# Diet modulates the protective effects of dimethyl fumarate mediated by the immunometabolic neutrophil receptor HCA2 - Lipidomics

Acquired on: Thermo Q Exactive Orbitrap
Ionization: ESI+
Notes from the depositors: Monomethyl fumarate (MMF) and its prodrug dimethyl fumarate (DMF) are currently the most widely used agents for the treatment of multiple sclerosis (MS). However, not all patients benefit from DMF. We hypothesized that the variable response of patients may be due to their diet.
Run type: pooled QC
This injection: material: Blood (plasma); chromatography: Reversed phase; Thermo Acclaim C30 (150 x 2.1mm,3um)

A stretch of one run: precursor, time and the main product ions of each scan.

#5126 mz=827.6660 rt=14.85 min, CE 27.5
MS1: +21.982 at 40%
86.0966,"4"
91.9538,"2"
184.0740,"100"
185.0775,"19"
186.0788,"7"

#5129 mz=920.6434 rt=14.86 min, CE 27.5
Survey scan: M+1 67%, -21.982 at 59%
85.9640,"10"
86.0969,"26"
91.9518,"51"
145.1029,"11"
146.9828,"19"
150.0355,"10"
216.9211,"11"
271.1766,"12"
330.8107,"14"
508.5578,"13"
652.6055,"100"
776.5999,"69"
778.1623,"14"
835.6551,"18"

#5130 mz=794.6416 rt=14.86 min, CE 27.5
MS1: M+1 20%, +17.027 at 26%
86.0968,"4"
91.9534,"8"
184.0739,"100"
264.2677,"4"
396.4452,"3"

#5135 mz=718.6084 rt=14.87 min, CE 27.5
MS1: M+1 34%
51.0778,"3"
125.0006,"5"
161.8740,"5"
184.0738,"100"
203.2294,"5"
357.3853,"6"
616.3774,"6"

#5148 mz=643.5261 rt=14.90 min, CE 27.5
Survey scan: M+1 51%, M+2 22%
56.3260,"16"
71.5662,"16"
74.5172,"17"
91.9519,"100"

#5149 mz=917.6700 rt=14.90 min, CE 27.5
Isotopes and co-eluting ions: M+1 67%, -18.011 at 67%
86.0967,"24"
91.9523,"37"
146.9824,"23"
184.0742,"51"
275.2818,"9"
324.9258,"10"
381.0219,"10"
383.8884,"8"
652.6021,"100"
776.5907,"56"
835.6706,"15"

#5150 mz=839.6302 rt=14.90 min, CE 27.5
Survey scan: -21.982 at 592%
82.0604,"8"
86.0967,"53"
87.1003,"11"
91.9492,"21"
146.9823,"100"
184.0738,"89"
461.7638,"7"
634.5864,"19"
653.6010,"11"
654.6071,"20"
655.6072,"23"
656.5846,"35"
779.6027,"8"
780.5869,"14"

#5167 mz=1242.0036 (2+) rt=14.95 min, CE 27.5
612.6098,"2"
652.6026,"100"
653.6064,"28"
776.5956,"96"
777.5988,"31"
835.6694,"51"
836.6725,"18"

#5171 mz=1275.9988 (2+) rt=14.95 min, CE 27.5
652.6024,"83"
653.6053,"23"
776.5960,"100"
777.5988,"28"
835.6702,"66"
836.6714,"20"
980.6807,"2"
1242.6715,"2"
1780.0182,"2"

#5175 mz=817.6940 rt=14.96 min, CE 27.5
86.0967,"4"
184.0741,"100"
185.0775,"14"
186.0782,"3"

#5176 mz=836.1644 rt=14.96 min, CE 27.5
70.9155,"2"
86.0967,"36"
91.9484,"8"
91.9548,"6"
146.9824,"28"
504.6023,"2"
569.8372,"2"
612.6090,"4"
652.6024,"100"
652.7130,"4"
653.6058,"29"
704.6108,"2"
776.5960,"23"
777.5978,"10"

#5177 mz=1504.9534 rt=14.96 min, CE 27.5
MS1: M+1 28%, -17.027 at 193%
126.0552,"26"
138.0556,"30"
144.0656,"17"
153.3274,"11"
168.0660,"11"
186.0768,"49"
204.0871,"100"
205.0911,"31"
264.2692,"32"
265.2408,"14"
265.2730,"36"
633.6342,"14"

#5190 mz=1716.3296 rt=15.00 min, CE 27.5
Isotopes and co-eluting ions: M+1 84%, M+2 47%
121.0315,"6"
168.5232,"6"
232.4400,"8"
328.8617,"9"
373.6314,"9"
534.3782,"10"
652.6019,"100"
697.8401,"11"
733.8323,"11"
776.6005,"77"
835.6813,"43"
841.9494,"11"
1096.7983,"10"
1327.2206,"13"

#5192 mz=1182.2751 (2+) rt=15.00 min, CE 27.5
352.0620,"18"
652.6032,"100"
653.6051,"25"
776.5950,"76"
777.6064,"28"
835.6694,"44"
1199.8171,"80"
1200.8125,"64"
1307.8066,"18"
1511.8877,"18"
1528.8700,"29"
1529.8956,"37"
1705.1547,"16"
1897.1575,"16"

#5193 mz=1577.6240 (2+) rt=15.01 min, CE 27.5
453.2803,"11"
526.8085,"11"
555.0676,"13"
652.6025,"69"
653.6053,"40"
776.5916,"100"
777.5982,"41"
835.6723,"50"
836.6787,"29"
1195.5524,"12"
1199.8192,"67"
1200.8303,"52"
1717.7284,"17"
2236.9202,"16"

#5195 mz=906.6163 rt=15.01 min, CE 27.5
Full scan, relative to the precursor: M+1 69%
86.0966,"30"
91.9541,"13"
146.9822,"100"
165.8598,"6"
211.1465,"6"
241.0206,"6"
310.7872,"5"
633.5791,"19"
653.5955,"7"
654.6082,"6"
655.5596,"46"
778.5950,"9"
779.5634,"26"
838.6318,"20"

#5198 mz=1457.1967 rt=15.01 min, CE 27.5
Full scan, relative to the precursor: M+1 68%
146.9823,"33"
336.7080,"13"
451.2560,"11"
552.7681,"14"
626.5831,"25"
627.5891,"13"
652.6021,"100"
653.6084,"77"
776.5936,"66"
777.6025,"60"
1226.2346,"16"

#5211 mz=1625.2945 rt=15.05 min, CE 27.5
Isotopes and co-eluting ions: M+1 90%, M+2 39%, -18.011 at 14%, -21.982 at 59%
146.9819,"32"
184.0743,"26"
275.3179,"12"
553.2565,"17"
626.5900,"43"
627.5924,"23"
629.5441,"14"
633.5759,"16"
652.6042,"100"
653.6021,"23"
654.6061,"17"
750.5853,"43"
776.5961,"78"
835.6680,"25"

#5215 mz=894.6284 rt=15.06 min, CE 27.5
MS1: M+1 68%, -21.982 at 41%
63.9851,"14"
83.8722,"12"
86.0966,"41"
91.9491,"37"
138.0849,"14"
146.9817,"37"
184.0738,"40"
256.2519,"19"
278.2963,"17"
626.5865,"100"
649.1898,"20"
653.6093,"34"
708.2163,"20"
750.5660,"48"

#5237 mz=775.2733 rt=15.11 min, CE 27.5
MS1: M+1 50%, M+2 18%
86.0967,"4"
91.9502,"10"
167.0563,"7"
184.0741,"100"
185.0775,"8"
225.0439,"4"
226.0433,"4"
239.0958,"11"
240.0955,"5"
241.0933,"3"
295.1034,"3"
299.0624,"4"
301.0599,"3"
302.0631,"3"

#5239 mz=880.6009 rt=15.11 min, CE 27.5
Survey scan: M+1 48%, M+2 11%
75.9771,"4"
86.0925,"5"
86.0966,"26"
91.9517,"20"
146.9823,"100"
184.0741,"14"
542.4675,"7"
607.5635,"18"
629.5477,"45"
753.5436,"25"
812.6171,"19"

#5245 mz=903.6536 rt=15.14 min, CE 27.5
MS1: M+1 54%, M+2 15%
86.0967,"21"
91.9510,"10"
146.9820,"16"
160.9157,"2"
184.0744,"7"
266.0404,"2"
355.1636,"2"
612.6155,"3"
652.6021,"100"
776.5952,"62"
835.6707,"15"

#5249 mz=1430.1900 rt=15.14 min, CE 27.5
133.9739,"8"
146.9825,"24"
182.2242,"7"
200.0612,"10"
415.0370,"9"
626.5864,"100"
627.5944,"86"
750.5776,"64"
751.5861,"74"
809.6514,"25"
810.6509,"26"
946.2166,"10"
1133.8074,"11"
1347.7880,"11"

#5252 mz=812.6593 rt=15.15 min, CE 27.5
57.0704,"3"
71.0859,"4"
86.0967,"30"
91.9519,"4"
95.0860,"3"
97.1015,"2"
146.9823,"100"
184.0740,"45"
469.2700,"4"
607.5669,"18"
627.5854,"3"
628.5946,"5"
629.5524,"26"
753.5537,"10"

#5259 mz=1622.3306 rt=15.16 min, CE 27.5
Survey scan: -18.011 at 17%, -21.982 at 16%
146.9818,"27"
626.5851,"85"
627.5926,"64"
652.6017,"100"
653.6071,"86"
750.5797,"90"
751.5831,"44"
776.5996,"55"
777.6007,"52"
809.6685,"30"
810.6552,"25"
835.6772,"21"
836.6814,"30"
1259.6558,"18"

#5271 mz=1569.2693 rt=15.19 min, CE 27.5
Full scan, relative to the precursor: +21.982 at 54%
184.0739,"100"
197.6501,"4"
238.1047,"4"
406.7107,"6"
407.9880,"6"
728.5488,"6"
790.2983,"7"
1335.5632,"9"

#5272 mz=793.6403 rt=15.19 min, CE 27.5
91.9539,"3"
184.0740,"19"
185.0772,"6"
186.0786,"6"
252.2694,"10"
253.2725,"6"
264.2694,"100"
265.2729,"54"
266.2854,"3"
282.2794,"8"
283.2823,"5"
613.6125,"2"
615.6222,"3"

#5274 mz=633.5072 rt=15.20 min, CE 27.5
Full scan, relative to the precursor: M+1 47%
59.0720,"27"
60.0515,"24"
86.0991,"28"
91.9506,"88"
95.1113,"25"
264.2711,"29"
265.2716,"44"
266.2766,"54"
383.3170,"35"
633.5029,"100"

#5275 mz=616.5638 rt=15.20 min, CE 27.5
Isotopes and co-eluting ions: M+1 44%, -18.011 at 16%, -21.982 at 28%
78.9296,"9"
81.0783,"8"
91.9541,"30"
397.2318,"10"
616.5637,"100"

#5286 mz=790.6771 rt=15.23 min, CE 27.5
86.0967,"4"
184.0741,"100"
185.0775,"4"
186.0786,"2"
